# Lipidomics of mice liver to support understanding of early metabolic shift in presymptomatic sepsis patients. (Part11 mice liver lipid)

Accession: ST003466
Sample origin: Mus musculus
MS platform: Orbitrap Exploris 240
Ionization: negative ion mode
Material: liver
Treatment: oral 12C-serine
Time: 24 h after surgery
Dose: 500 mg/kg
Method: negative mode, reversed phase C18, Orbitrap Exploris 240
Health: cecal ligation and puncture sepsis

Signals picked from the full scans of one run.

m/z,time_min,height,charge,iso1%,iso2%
746.512,8.27,1.6e6,1,48,13
776.523,8.41,9.9e5,1,45,13
808.510,8.42,1.5e6,1,47,14
790.537,8.42,4.4e5,1,50,16
740.523,8.43,1.5e7,1,45,12
870.481,8.43,8.7e5,1,50,16
840.575,8.43,6.1e5,1,52,14
876.498,8.43,4.8e5,1,45,16
855.594,8.43,4.8e5,1,30,8
938.468,8.45,5.3e5,1,50,17
219.845,8.51,5.2e5,-,-,-
304.914,8.57,7.1e5,-,-,-
764.523,8.68,2.7e6,1,46,-
816.575,8.78,1.1e6,1,47,14
887.565,8.85,5.5e5,1,52,17
722.513,8.94,2.4e6,1,48,12
854.591,8.95,7.3e5,1,54,17
210.950,8.99,1.8e6,-,-,-
775.597,8.99,1.0e6,1,48,13
1014.565,8.99,5.9e5,1,51,18
878.591,9.00,2.1e7,1,56,17
946.578,9.00,2.2e6,1,55,19
868.562,9.00,6.7e5,1,58,49
1076.537,9.00,6.5e5,1,60,20
1008.548,9.01,1.2e6,1,57,21
753.526,9.05,6.1e5,1,29,6
256.955,9.07,1.6e6,-,-,-
752.523,9.08,1.3e6,-,-,-
748.528,9.09,9.1e5,1,46,12
778.560,9.11,3.1e6,1,46,14
766.539,9.12,6.8e5,1,50,21
219.845,9.17,5.0e5,-,-,-
341.049,9.31,4.4e5,1,13,-
299.002,9.32,8.0e5,-,-,-
206.973,9.40,6.8e6,-,-,-
221.025,9.40,1.2e6,-,-,-
794.547,9.42,1.3e6,1,45,-
804.576,9.43,4.9e7,1,47,13
934.533,9.43,2.2e6,1,49,-
1002.520,9.43,1.0e6,-,-,-
888.536,9.43,4.5e5,1,68,-
872.563,9.44,3.9e6,1,51,14
940.549,9.44,9.1e5,1,50,-
856.537,9.44,7.1e5,-,-,-
796.547,9.47,4.8e5,-,-,-
728.523,9.47,4.7e5,-,-,-
817.157,9.48,5.4e5,1,75,69
862.533,9.48,4.8e5,-,-,-
821.565,9.48,4.5e5,1,53,15
1003.524,9.49,5.2e5,1,32,-
346.018,9.51,5.6e5,-,-,-
766.539,9.63,6.9e5,1,50,14
671.398,9.64,7.2e5,1,32,29
652.473,9.64,6.8e5,1,47,-
582.510,9.65,9.7e6,1,41,8
599.500,9.65,1.6e6,1,36,8
650.497,9.66,4.2e6,1,40,8
572.481,9.66,2.9e6,1,41,32
984.549,9.66,9.8e5,-,-,-
1052.535,9.67,4.1e5,-,-,-
681.427,9.68,4.5e5,-,-,-
844.562,9.70,6.4e5,-,-,-
926.514,9.70,5.6e5,1,51,-
854.591,9.71,2.4e7,1,52,15
922.578,9.71,1.9e6,1,54,18
202.079,9.71,9.8e5,1,12,-
832.598,9.71,4.2e5,-,-,-
790.539,9.72,3.7e7,1,50,14
985.552,9.72,5.2e5,1,35,-
990.566,9.72,4.2e5,-,-,-
858.526,9.73,2.4e6,1,52,16
920.496,9.73,1.4e6,1,56,19
831.594,9.74,1.4e6,-,-,-
988.484,9.74,6.5e5,-,-,-
803.105,9.78,5.3e5,1,79,62
816.554,9.82,6.1e5,1,49,17
880.606,9.85,1.4e6,1,54,-
219.845,9.92,4.4e5,-,-,-
304.914,9.94,6.9e5,1,7,-
299.002,10.02,7.6e5,-,-,-
766.539,10.03,7.6e5,1,59,14
898.578,10.07,4.2e6,1,51,-
822.562,10.07,5.7e5,1,43,-
1029.539,10.07,5.6e5,1,34,-
960.549,10.08,2.3e6,1,52,-
821.566,10.08,6.7e5,-,-,-
830.591,10.10,5.7e7,1,49,14
820.563,10.11,1.3e6,-,-,-
965.194,10.11,7.7e5,1,92,76
914.552,10.12,4.6e5,-,-,-
882.553,10.13,6.7e5,-,-,-
847.580,10.13,4.6e5,1,51,-
900.584,10.15,6.5e5,-,-,-
967.568,10.15,4.6e5,-,-,-
1028.536,10.17,9.1e5,-,-,-
888.550,10.18,4.3e5,-,-,-
966.565,10.19,9.0e5,-,-,-
716.523,10.20,2.9e6,1,44,11
1025.161,10.22,4.5e5,1,84,83
751.458,10.22,4.2e5,1,42,12
